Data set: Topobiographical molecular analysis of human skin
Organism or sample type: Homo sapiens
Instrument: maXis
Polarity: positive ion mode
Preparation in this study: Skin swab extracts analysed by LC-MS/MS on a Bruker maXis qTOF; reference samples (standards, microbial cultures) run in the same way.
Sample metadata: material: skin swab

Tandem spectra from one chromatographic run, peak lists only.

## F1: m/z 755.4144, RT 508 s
[147.1156,8]
[173.1514,5]
[175.1315,7]
[247.0522,5]
[269.7013,4]
[272.2114,6]
[289.2379,5]
[298.7381,5]
[313.2322,5]
[336.2330,5]
[356.7778,5]
[365.1336,100]
[366.1360,31]
[367.1365,8]
[368.2737,6]
[413.2606,5]
[429.5090,6]
[540.4203,5]
[744.0447,5]
[751.3839,5]
[752.0675,6]
[753.5436,7]

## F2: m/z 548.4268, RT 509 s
[97.1034,9]
[115.1089,30]
[117.0904,9]
[173.1524,40]
[175.1315,9]
[269.7193,15]
[270.2206,17]
[295.2251,16]
[299.2380,14]
[299.7404,10]
[301.2483,10]
[327.7589,14]
[472.8842,9]
[536.9870,9]
[539.9100,100]
[540.4098,66]
[540.9167,14]
[541.4050,13]
[542.3853,41]
[542.8878,24]
[546.3662,11]
[548.4258,83]

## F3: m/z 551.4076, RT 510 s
[115.1099,20]
[173.1518,34]
[181.0493,21]
[199.0578,18]
[249.1785,13]
[269.7110,22]
[275.1385,13]
[277.2132,28]
[295.2247,33]
[302.1945,13]
[327.7744,15]
[388.7763,13]
[423.2996,14]
[539.9103,100]
[540.4101,61]
[542.3883,57]
[542.8882,32]
[548.4249,57]
[548.9278,25]
[549.3814,18]
[549.4341,61]
[551.4019,78]

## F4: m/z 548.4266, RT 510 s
[115.1099,10]
[117.0879,7]
[149.1384,6]
[173.1526,15]
[231.1918,9]
[233.1749,6]
[277.2174,8]
[278.7249,5]
[289.2369,6]
[295.2297,8]
[298.7390,7]
[299.2412,7]
[337.1018,7]
[353.2676,5]
[463.3571,9]
[539.9119,60]
[540.4130,28]
[540.9117,10]
[542.3871,24]
[542.8954,6]
[545.3842,5]
[548.4236,100]

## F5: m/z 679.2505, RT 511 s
[109.0996,3]
[121.0953,3]
[133.0991,3]
[135.1159,3]
[167.1036,3]
[177.0894,3]
[187.1440,3]
[283.2609,6]
[291.1954,3]
[321.2490,3]
[323.2619,3]
[337.1037,57]
[338.1055,22]
[340.1156,3]
[341.2605,3]
[355.2771,3]
[365.1339,100]
[366.1367,40]
[367.1448,3]
[505.2349,3]
[676.4957,5]
[677.5076,5]

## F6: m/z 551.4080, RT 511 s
[115.1107,19]
[173.1523,28]
[199.0595,11]
[231.1920,22]
[243.1735,15]
[270.2153,12]
[272.1930,16]
[277.2198,13]
[289.2343,12]
[301.2180,14]
[347.2747,12]
[365.1348,13]
[539.9114,42]
[540.4128,53]
[540.9128,23]
[542.3897,52]
[542.8902,23]
[543.3953,16]
[548.4252,46]
[548.9254,67]
[549.4280,38]
[551.4022,100]

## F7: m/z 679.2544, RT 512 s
[123.0857,3]
[165.0923,3]
[233.1658,4]
[237.0739,3]
[243.9339,3]
[284.2563,3]
[305.2158,3]
[327.0764,3]
[337.1043,52]
[337.1924,3]
[338.1064,18]
[339.1064,7]
[361.2113,3]
[365.1346,100]
[366.1367,25]
[367.1498,4]
[367.2480,3]
[377.1855,3]
[398.2176,3]
[467.3879,4]
[676.6011,3]
[677.4894,4]

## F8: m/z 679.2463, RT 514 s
[117.0905,3]
[132.0530,3]
[165.0898,3]
[173.1586,3]
[196.1156,3]
[250.1492,3]
[261.1056,3]
[312.3286,3]
[323.2299,3]
[327.2815,3]
[336.0981,3]
[337.1026,63]
[338.1080,14]
[339.1078,3]
[343.1695,3]
[365.1337,100]
[366.1379,31]
[375.0616,3]
[520.3574,3]
[620.4296,3]
[637.4814,3]
[677.4268,5]

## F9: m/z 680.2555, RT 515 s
[105.0288,2]
[117.0690,2]
[135.0790,2]
[141.0945,2]
[173.1590,2]
[195.0812,3]
[231.1877,2]
[233.1719,2]
[243.1770,2]
[283.2581,3]
[337.1036,60]
[338.1063,10]
[339.1061,3]
[359.2191,2]
[365.0645,2]
[365.1348,100]
[366.1361,17]
[367.1392,3]
[461.7574,2]
[521.3874,2]
[677.4515,5]
[678.4604,3]

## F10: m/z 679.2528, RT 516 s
[141.0874,2]
[141.1134,3]
[150.0626,2]
[152.0761,3]
[177.0892,3]
[199.1425,2]
[215.1462,3]
[233.1720,2]
[267.1639,3]
[278.2440,2]
[327.0479,3]
[337.1043,72]
[338.1057,8]
[339.1138,7]
[340.0938,4]
[365.1342,100]
[366.1386,39]
[367.1415,10]
[377.1901,3]
[675.4837,4]
[676.4633,3]
[677.6213,3]

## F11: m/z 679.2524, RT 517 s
[115.1090,2]
[137.1317,3]
[141.1134,3]
[163.0702,2]
[175.1262,2]
[177.0905,4]
[283.2642,4]
[294.2023,2]
[309.2023,2]
[326.2213,2]
[337.1042,37]
[337.3187,2]
[338.1030,16]
[339.1109,3]
[339.3264,3]
[365.1349,100]
[366.1376,16]
[366.7606,2]
[675.5093,2]
[676.5012,4]
[676.5862,3]
[677.4821,4]

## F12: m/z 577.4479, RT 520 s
[101.0984,5]
[173.1515,29]
[227.2033,8]
[231.1903,8]
[243.1428,7]
[261.1061,9]
[269.7163,9]
[272.7009,6]
[337.1061,10]
[365.1321,14]
[377.1861,6]
[561.4089,7]
[562.5038,6]
[567.4359,6]
[568.9371,26]
[569.4351,21]
[571.4106,14]
[571.9136,8]
[574.3856,6]
[575.3801,8]
[575.4221,8]
[577.4455,100]

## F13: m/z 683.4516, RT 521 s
[105.0308,13]
[159.1312,10]
[191.9284,12]
[214.1554,11]
[290.2260,11]
[309.1778,11]
[310.8545,11]
[337.1041,32]
[337.6598,11]
[338.1089,36]
[339.1070,19]
[340.3173,11]
[365.1323,73]
[366.1370,66]
[367.1389,21]
[540.4248,11]
[577.4344,10]
[667.4904,11]
[679.4684,14]
[681.4625,13]
[681.5647,13]
[683.4489,100]

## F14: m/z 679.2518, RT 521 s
[177.0885,6]
[283.2577,6]
[284.2631,2]
[337.1027,42]
[338.1070,14]
[339.1038,3]
[339.3246,7]
[340.3266,3]
[365.1347,100]
[366.1363,33]
[367.1452,6]
[377.1890,5]
[540.4308,2]
[661.4642,2]
[676.4772,2]
[676.6141,3]
[677.4632,5]

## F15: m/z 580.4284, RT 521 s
[98.0559,8]
[115.1102,11]
[167.1062,8]
[173.1539,22]
[214.1457,8]
[231.1931,10]
[233.1719,9]
[270.2239,12]
[272.1960,8]
[298.7366,8]
[301.2207,9]
[337.0986,11]
[568.9312,28]
[569.4325,41]
[569.9412,19]
[571.4135,22]
[571.9089,17]
[577.4482,76]
[577.9491,41]
[578.3616,9]
[578.4507,42]
[580.4276,100]

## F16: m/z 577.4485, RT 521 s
[115.1103,8]
[117.0907,8]
[173.1530,21]
[227.2015,6]
[231.1985,12]
[233.1726,4]
[261.1097,8]
[269.7148,5]
[298.7382,7]
[301.2178,5]
[330.2304,5]
[337.1047,6]
[414.8160,6]
[561.5031,5]
[568.9296,39]
[569.4361,12]
[569.9393,20]
[570.4369,5]
[571.4095,10]
[571.9123,9]
[575.4323,8]
[577.4452,100]

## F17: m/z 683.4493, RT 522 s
[108.0886,9]
[116.0772,8]
[177.0875,11]
[247.1677,7]
[285.2718,7]
[305.1290,8]
[337.1025,27]
[338.1038,49]
[339.1139,8]
[339.3222,8]
[365.1354,62]
[366.1382,64]
[367.1385,8]
[368.1339,7]
[377.2005,9]
[385.8027,10]
[542.3491,7]
[650.5181,7]
[680.4846,8]
[681.4663,8]
[681.5493,9]
[683.4440,100]

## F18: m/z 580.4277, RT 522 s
[115.1123,11]
[117.0903,7]
[173.1515,19]
[175.1299,9]
[231.1938,10]
[233.1744,6]
[243.1771,7]
[269.7160,9]
[272.1966,8]
[299.2365,9]
[301.2126,11]
[568.9328,33]
[569.4321,43]
[569.9349,6]
[570.4403,7]
[571.4122,15]
[571.9102,14]
[572.4175,10]
[577.4442,52]
[577.9487,82]
[578.4482,38]
[580.4258,100]

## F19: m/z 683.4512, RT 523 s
[139.1130,6]
[141.0874,8]
[181.1227,7]
[185.1279,6]
[217.1425,5]
[249.0749,5]
[323.2262,5]
[337.1024,20]
[338.1030,28]
[339.1080,9]
[339.3241,7]
[357.2773,5]
[364.0470,6]
[365.1316,46]
[366.1404,33]
[367.1423,9]
[383.8994,5]
[386.2988,5]
[413.2529,7]
[679.4991,5]
[681.5480,6]
[683.4461,100]

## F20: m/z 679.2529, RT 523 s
[177.0892,13]
[243.1050,2]
[283.2596,2]
[337.1039,50]
[338.1069,10]
[339.1041,2]
[339.3233,11]
[365.1347,100]
[366.1386,26]
[367.1414,5]
[378.1956,2]
[505.3586,2]
[677.4570,3]
[677.5022,3]

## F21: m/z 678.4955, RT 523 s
[105.0304,4]
[106.0438,3]
[123.1145,2]
[177.0918,17]
[178.0959,3]
[283.2648,5]
[307.7392,2]
[337.1030,48]
[337.1996,3]
[338.1013,14]
[338.1824,2]
[339.0998,3]
[339.3239,15]
[340.3234,3]
[365.1333,100]
[366.1375,25]
[367.1399,4]
[377.1915,3]
[539.4370,3]
[661.4724,4]
[676.6072,3]
[678.5046,4]

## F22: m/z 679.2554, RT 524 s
[105.0332,2]
[117.0916,2]
[177.0883,15]
[178.0920,3]
[270.2174,2]
[283.2593,2]
[284.2672,2]
[284.7047,2]
[324.8116,2]
[337.1027,55]
[338.1066,15]
[339.3197,9]
[340.3257,3]
[365.1346,100]
[366.1385,17]
[367.1398,5]
[377.1886,8]
[434.8075,2]
[593.3997,2]
[661.4543,2]
[676.6119,4]
[677.4474,3]

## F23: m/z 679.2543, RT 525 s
[177.0900,9]
[214.1529,2]
[283.2625,3]
[337.1037,56]
[338.1063,14]
[339.1129,4]
[339.3224,5]
[365.1342,100]
[366.1375,29]
[367.1370,4]
[377.1926,2]
[676.6272,2]

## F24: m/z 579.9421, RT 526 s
[101.0952,13]
[123.1166,10]
[173.1513,15]
[214.1558,10]
[231.1919,18]
[233.1698,19]
[260.2373,21]
[337.0902,15]
[365.1390,11]
[560.5006,38]
[561.5091,24]
[568.9308,39]
[569.4354,66]
[569.9291,11]
[570.4425,14]
[571.4125,30]
[572.4159,18]
[572.9048,10]
[577.4470,86]
[577.9454,100]
[578.3888,11]
[578.3982,12]

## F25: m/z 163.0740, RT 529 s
[77.1063,8]
[105.0324,100]
[106.0364,6]
[137.0968,7]
[156.9319,7]
[163.0741,74]

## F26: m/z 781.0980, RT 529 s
[115.1110,16]
[117.0899,14]
[173.1167,9]
[173.1514,16]
[179.1083,9]
[185.1314,9]
[217.0839,10]
[231.1933,13]
[284.2663,9]
[293.0576,9]
[307.7462,10]
[337.1000,19]
[365.1331,73]
[366.1340,23]
[391.2611,16]
[392.2705,15]
[447.2829,12]
[468.3212,9]
[765.5430,9]
[778.4968,10]
[779.5106,13]
[781.0962,100]

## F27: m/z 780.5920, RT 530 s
[117.0891,17]
[173.1532,14]
[175.1289,16]
[185.1341,8]
[231.1897,13]
[251.1312,9]
[272.1950,11]
[283.2574,15]
[297.2726,8]
[337.1012,9]
[365.1328,46]
[366.1422,18]
[371.2365,10]
[391.2542,17]
[405.8755,10]
[437.9847,8]
[477.2913,10]
[675.4783,9]
[737.6215,10]
[777.0718,10]
[778.5509,10]
[780.5934,100]

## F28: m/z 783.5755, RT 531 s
[99.0428,6]
[115.1097,22]
[117.0920,11]
[173.1526,29]
[174.1568,10]
[175.0105,7]
[231.1982,9]
[233.1723,7]
[255.2310,8]
[260.2324,7]
[293.1870,8]
[327.7621,8]
[365.1378,46]
[366.1447,16]
[407.3668,8]
[747.5861,8]
[772.0809,10]
[775.0613,7]
[780.5924,76]
[781.0986,100]
[781.5947,63]
[783.5716,69]

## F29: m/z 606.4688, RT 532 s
[115.0706,6]
[115.1099,7]
[117.0918,13]
[129.0635,8]
[173.1528,10]
[244.1731,10]
[269.7176,8]
[277.1737,7]
[281.1465,8]
[356.7796,8]
[365.1316,28]
[374.0457,7]
[532.8808,7]
[587.4769,8]
[592.5137,7]
[597.9528,23]
[598.4558,22]
[598.9572,9]
[599.4603,7]
[601.4371,9]
[604.3231,7]
[606.4640,100]

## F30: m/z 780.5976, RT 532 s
[115.0733,10]
[115.1116,7]
[117.0888,13]
[173.1494,20]
[175.1350,7]
[231.1902,8]
[233.1758,9]
[283.2622,12]
[337.1043,10]
[364.7833,6]
[365.1331,57]
[366.1347,7]
[372.2349,6]
[387.2881,6]
[391.2567,8]
[455.3059,6]
[485.3316,7]
[776.5453,8]
[777.5076,7]
[778.6239,8]
[778.6619,7]
[780.5898,100]

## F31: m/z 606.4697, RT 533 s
[117.0896,5]
[171.1162,3]
[173.1542,15]
[175.1315,3]
[231.1931,6]
[241.1968,4]
[262.1106,5]
[279.1893,3]
[337.1006,5]
[365.1311,10]
[366.1367,7]
[423.3609,5]
[495.2892,5]
[597.9551,27]
[598.4577,12]
[598.9613,14]
[600.4316,4]
[600.9343,11]
[601.4284,4]
[603.9363,3]
[604.4136,5]
[606.4662,100]

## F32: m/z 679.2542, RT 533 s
[115.1105,2]
[133.0625,2]
[183.1028,4]
[243.1646,2]
[283.2588,7]
[284.2596,2]
[327.0766,3]
[328.0784,2]
[337.1024,62]
[338.1075,13]
[339.1092,7]
[365.1340,100]
[366.1383,32]
[367.1383,7]
[383.1386,5]
[439.2053,2]
[608.3984,3]
[663.4507,10]
[664.4523,3]
[676.6102,4]
[677.4649,3]
[677.6184,5]

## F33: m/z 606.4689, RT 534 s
[115.1113,8]
[117.0899,3]
[173.1514,10]
[175.1317,4]
[231.1934,8]
[233.1740,4]
[243.1751,4]
[269.7185,5]
[298.7353,4]
[301.2189,3]
[328.2563,3]
[330.2385,3]
[337.1010,3]
[365.1345,5]
[597.9519,26]
[598.4542,23]
[598.9568,5]
[599.4611,4]
[600.4321,12]
[600.9338,7]
[601.4335,3]
[606.4679,100]

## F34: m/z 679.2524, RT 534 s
[261.1474,2]
[270.2163,2]
[283.2631,4]
[327.0783,3]
[337.1027,46]
[338.1073,7]
[365.1343,100]
[366.1373,25]
[367.1401,5]
[383.1362,7]
[384.1412,3]
[439.2057,5]
[440.2074,5]
[495.2639,3]
[496.2620,2]
[663.4518,15]
[664.4531,6]
[665.4490,2]
[677.5138,2]

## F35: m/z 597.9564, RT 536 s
[115.1114,13]
[117.0879,31]
[141.1084,15]
[155.1051,17]
[173.1512,100]
[174.1574,13]
[231.1955,22]
[233.1706,15]
[239.1620,13]
[241.1974,15]
[269.7180,27]
[279.2014,10]
[289.2310,13]
[291.2128,15]
[295.1870,22]
[298.7398,22]
[299.2446,12]
[327.7557,25]
[365.1393,11]
[583.4263,14]
[596.4288,13]
[597.9521,81]

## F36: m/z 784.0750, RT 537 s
[115.1110,12]
[117.0915,14]
[173.1509,25]
[231.1957,9]
[241.1598,7]
[311.2159,8]
[365.1346,45]
[366.1369,22]
[371.2367,9]
[411.3614,8]
[441.3282,8]
[442.3061,11]
[772.0860,8]
[772.5735,8]
[774.0823,9]
[780.5912,50]
[781.0947,100]
[781.4720,10]
[781.5936,56]
[781.7230,9]
[782.0948,22]
[784.0724,73]

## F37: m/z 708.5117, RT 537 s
[327.0763,3]
[365.1346,100]
[366.1382,21]
[367.1404,2]
[383.1397,10]
[439.2000,9]
[440.2048,2]
[495.2635,7]
[496.2671,2]
[663.4515,5]
[664.4544,3]
[708.5090,6]

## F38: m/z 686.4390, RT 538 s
[143.1089,17]
[157.1193,42]
[160.1435,16]
[164.0771,18]
[175.1370,21]
[215.1578,17]
[262.1989,16]
[264.1785,17]
[322.2547,17]
[323.1619,16]
[383.1324,17]
[385.1483,17]
[413.2464,26]
[416.2872,17]
[475.2997,19]
[540.1845,16]
[609.3862,16]
[665.4506,30]
[666.4557,21]
[668.9268,18]
[677.4949,16]
[686.4378,100]

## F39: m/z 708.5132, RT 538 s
[327.0759,4]
[365.1346,100]
[366.1382,24]
[367.1378,5]
[383.1402,4]
[439.2012,4]
[495.2604,4]
[496.2706,3]
[607.3936,2]
[663.4558,8]
[664.4533,4]
[708.5102,10]

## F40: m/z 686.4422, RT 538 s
[95.0863,11]
[115.1111,11]
[117.0962,16]
[135.1483,11]
[153.0681,11]
[175.1302,12]
[189.1620,10]
[291.2195,11]
[336.7689,10]
[342.2712,11]
[363.2432,10]
[365.1290,17]
[376.8386,12]
[390.6876,12]
[441.2037,20]
[449.8766,11]
[494.8143,11]
[633.5767,11]
[649.5296,11]
[665.4661,18]
[683.4939,12]
[686.4351,100]

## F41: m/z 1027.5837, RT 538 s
[211.0869,2]
[289.0890,3]
[337.1010,3]
[365.1350,100]
[365.2466,3]
[366.1379,33]
[367.1408,6]
[367.2517,3]
[408.2781,3]
[458.2861,3]
[495.2658,6]
[496.2569,3]
[497.3738,3]
[515.2946,3]
[529.3618,3]
[685.4344,18]
[686.4468,4]
[857.6516,3]
[960.2209,3]
[978.6116,3]
[1024.7272,3]
[1025.7408,4]

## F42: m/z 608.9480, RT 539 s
[115.1118,7]
[117.0894,11]
[118.0931,5]
[173.1525,12]
[175.1314,7]
[231.1543,7]
[231.1925,10]
[293.1767,6]
[298.7368,8]
[337.0992,6]
[365.1370,6]
[377.1881,7]
[445.3101,6]
[563.9177,5]
[597.9550,32]
[598.4573,18]
[600.4261,9]
[600.9370,8]
[605.9592,6]
[606.4673,68]
[606.9679,70]
[608.9461,100]

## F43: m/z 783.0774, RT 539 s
[117.0901,6]
[173.1528,27]
[174.1541,7]
[185.1368,5]
[231.1905,12]
[233.1747,6]
[294.2261,5]
[328.8009,5]
[330.2482,5]
[337.1037,12]
[365.1353,14]
[366.1343,9]
[366.3227,5]
[427.3056,8]
[481.2737,5]
[487.3202,6]
[775.5371,5]
[779.5700,9]
[780.4809,6]
[780.5933,100]
[781.0920,71]
[783.0710,93]

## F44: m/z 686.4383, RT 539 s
[105.0308,9]
[116.1180,11]
[157.1013,10]
[157.1207,12]
[161.1187,10]
[186.1199,10]
[264.1858,11]
[293.7047,9]
[297.1080,10]
[309.1848,10]
[325.1664,10]
[365.1344,19]
[368.1478,14]
[441.0398,9]
[468.8118,10]
[602.9056,10]
[609.4207,11]
[665.4694,11]
[666.4545,10]
[683.4926,9]
[684.4539,11]
[686.4374,100]

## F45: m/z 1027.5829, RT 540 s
[195.1395,2]
[227.9584,3]
[277.1340,2]
[320.8857,2]
[347.2660,3]
[363.1524,3]
[364.0471,3]
[365.1347,100]
[366.1376,29]
[367.1415,4]
[439.2088,2]
[495.2573,4]
[496.2642,3]
[498.2656,3]
[588.2868,3]
[607.4149,3]
[664.4529,3]
[685.4383,16]
[686.4367,5]
[686.4875,4]
[856.4296,3]
[1027.5686,6]

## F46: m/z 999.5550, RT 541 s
[199.1762,4]
[203.1096,5]
[273.1636,3]
[291.8848,4]
[294.1718,3]
[335.1804,3]
[335.2168,4]
[337.1045,100]
[337.1926,7]
[338.1047,18]
[423.2201,4]
[467.2851,4]
[487.3251,4]
[519.3059,4]
[665.4609,5]
[685.4299,22]
[685.5454,5]
[686.4402,6]
[688.4373,3]
[961.6393,4]
[995.7548,5]
[999.5417,4]

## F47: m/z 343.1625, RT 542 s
[105.0328,39]
[106.0349,6]
[107.9705,3]
[118.9653,3]
[129.9935,3]
[163.0742,100]
[164.0778,5]
[165.0862,4]
[196.1073,4]
[261.1090,3]
[265.1756,4]
[280.0044,4]
[291.1549,4]
[297.2281,3]
[327.0771,12]
[327.2097,4]
[329.0897,3]
[341.1498,2]
[341.2754,3]
[341.3526,3]

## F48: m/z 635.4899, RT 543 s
[173.1535,12]
[231.1943,10]
[265.2209,10]
[283.2611,10]
[307.7358,9]
[321.1024,9]
[327.7565,10]
[337.1056,59]
[338.1060,16]
[339.1125,10]
[379.2470,9]
[617.4647,12]
[626.9734,35]
[627.4723,24]
[627.9752,20]
[629.4581,13]
[632.5794,11]
[633.2787,12]
[633.3569,9]
[633.4681,19]
[633.5667,12]
[635.4863,100]

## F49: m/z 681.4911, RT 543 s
[251.0462,6]
[327.0757,16]
[328.0783,5]
[337.1025,41]
[338.1057,13]
[365.1345,100]
[366.1362,24]
[367.1382,9]
[383.1402,22]
[384.1416,4]
[385.1467,3]
[439.2033,17]
[440.2031,9]
[441.2154,4]
[495.2619,10]
[496.2698,4]
[551.3318,5]
[607.3840,6]
[663.4527,37]
[664.4528,18]
[665.4525,8]
[666.4753,3]

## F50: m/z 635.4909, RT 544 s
[117.0877,7]
[173.1566,6]
[211.0916,6]
[232.2014,5]
[233.1709,6]
[284.2636,5]
[289.2367,6]
[327.7565,5]
[337.1031,20]
[337.8755,5]
[365.1319,6]
[626.9745,28]
[627.4759,10]
[627.9779,12]
[629.4595,13]
[629.9519,5]
[630.4570,6]
[632.5787,9]
[633.4100,11]
[633.4503,6]
[633.5833,8]
[635.4848,100]

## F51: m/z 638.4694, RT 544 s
[173.1531,32]
[231.1950,15]
[233.1740,12]
[239.1632,9]
[250.2027,10]
[269.7132,11]
[272.1989,8]
[309.2303,13]
[337.1041,33]
[338.1078,11]
[365.1298,10]
[621.4997,9]
[626.9738,19]
[627.4800,17]
[627.9742,10]
[628.4798,12]
[629.4427,12]
[629.9535,20]
[635.4868,100]
[635.9901,77]
[636.4914,46]
[638.4680,93]

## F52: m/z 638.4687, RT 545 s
[115.1104,11]
[117.0893,7]
[173.1530,22]
[175.1304,11]
[231.1972,7]
[233.1732,7]
[289.2379,6]
[291.2110,7]
[298.7475,7]
[301.2172,6]
[337.1033,11]
[372.2419,5]
[626.9714,19]
[627.4783,16]
[627.9794,15]
[629.4573,10]
[629.9526,7]
[630.4433,11]
[635.4855,87]
[635.9918,85]
[636.4899,34]
[638.4692,100]

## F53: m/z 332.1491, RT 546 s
[105.0335,24]
[106.0357,8]
[107.9688,7]
[109.0956,5]
[149.0586,100]
[150.0646,22]
[176.9940,5]
[177.1554,5]
[191.1760,3]
[220.1411,4]
[224.1592,4]
[295.1877,4]

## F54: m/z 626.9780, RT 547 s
[115.1107,17]
[173.1517,48]
[174.1581,11]
[175.1344,10]
[214.1530,11]
[231.1935,17]
[233.1760,14]
[243.1739,8]
[269.7186,22]
[289.2350,12]
[298.7397,14]
[299.2414,8]
[301.2209,9]
[347.2815,8]
[356.7770,9]
[385.8030,9]
[388.2826,8]
[619.4435,8]
[623.4973,12]
[624.7962,11]
[625.4548,10]
[626.9744,100]

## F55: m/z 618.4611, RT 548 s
[129.0517,83]
[173.1496,51]
[177.0925,29]
[179.1775,27]
[201.1112,47]
[209.0818,27]
[233.1708,44]
[243.9371,28]
[292.2278,44]
[307.1547,49]
[325.2741,27]
[328.2632,27]
[333.1741,56]
[334.9255,31]
[361.2425,28]
[365.1347,67]
[495.2467,31]
[599.4573,40]
[615.4752,33]
[616.4564,84]
[616.4869,100]
[616.9384,41]

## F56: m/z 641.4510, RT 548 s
[115.1105,6]
[117.0912,3]
[173.1530,6]
[174.1594,3]
[214.1521,5]
[231.1937,3]
[243.1755,6]
[301.2148,4]
[347.2771,3]
[371.2425,3]
[486.3467,4]
[629.4521,14]
[629.9509,7]
[637.5167,3]
[637.6860,3]
[637.9647,90]
[638.4683,100]
[638.8113,5]
[638.9688,45]
[639.4708,22]
[639.9226,3]
[641.4452,34]

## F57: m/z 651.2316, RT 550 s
[117.0668,4]
[137.0954,5]
[157.1187,5]
[161.0884,4]
[186.1201,6]
[259.1688,4]
[267.2321,4]
[318.2168,4]
[337.1036,100]
[338.1060,31]
[339.1036,11]
[343.1474,4]
[365.1368,7]
[377.2325,6]
[490.1686,4]
[539.5103,5]
[586.7593,5]
[647.4634,10]
[648.0867,6]
[648.4293,5]
[649.4484,6]
[649.5438,5]

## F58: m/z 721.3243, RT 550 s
[95.0844,7]
[105.0306,7]
[106.0336,6]
[131.0906,6]
[141.1252,7]
[158.0197,7]
[177.0885,7]
[189.1621,6]
[192.9351,6]
[201.1338,8]
[265.1788,6]
[269.7144,7]
[277.1407,6]
[309.2758,8]
[327.7601,7]
[381.1074,8]
[398.2931,7]
[640.9196,6]
[655.4921,9]
[717.5764,7]
[719.4963,10]
[721.3167,100]

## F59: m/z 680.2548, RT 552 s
[233.1720,3]
[283.2632,4]
[337.1032,54]
[338.1063,8]
[339.1111,3]
[365.1338,100]
[366.1382,26]
[367.1398,5]
[367.2711,3]
[383.1321,2]
[533.3997,3]
[663.4405,4]
[677.4922,2]
[678.0128,3]
[678.4791,2]
[678.6185,2]

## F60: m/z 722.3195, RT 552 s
[105.0308,36]
[121.0955,16]
[129.0580,18]
[141.1512,16]
[173.1495,24]
[177.0948,20]
[214.1575,18]
[243.1708,16]
[251.1628,16]
[283.2615,22]
[301.2036,18]
[308.7271,16]
[379.1851,20]
[381.1090,45]
[479.8924,16]
[496.2896,20]
[533.8774,16]
[562.4224,16]
[640.4315,28]
[720.5392,18]
[720.6170,19]
[722.3240,100]

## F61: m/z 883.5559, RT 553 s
[105.0353,7]
[109.0977,5]
[120.0869,5]
[130.1636,6]
[177.0880,14]
[179.0977,6]
[259.0857,5]
[335.2132,5]
[339.3302,5]
[340.3264,5]
[365.1359,6]
[377.1941,7]
[378.1942,6]
[399.1736,5]
[545.2462,7]
[659.3769,5]
[761.5167,6]
[863.5900,5]
[865.5541,6]
[866.5663,6]
[880.6080,5]
[883.5536,100]

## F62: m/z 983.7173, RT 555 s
[95.0876,4]
[120.0912,4]
[129.9935,4]
[223.1097,3]
[231.2149,4]
[243.1739,3]
[262.2022,4]
[282.0240,4]
[335.2201,19]
[336.2244,10]
[365.1300,6]
[391.2461,3]
[545.2563,4]
[670.4808,5]
[671.4847,6]
[672.4901,5]
[673.4987,4]
[685.4594,12]
[686.4711,6]
[979.7520,13]
[980.7563,6]
[983.7139,100]

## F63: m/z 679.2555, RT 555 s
[284.2688,2]
[337.1028,43]
[338.1067,9]
[339.1075,3]
[365.1352,100]
[366.1365,23]
[367.1397,2]
[676.6115,4]
[677.4711,2]
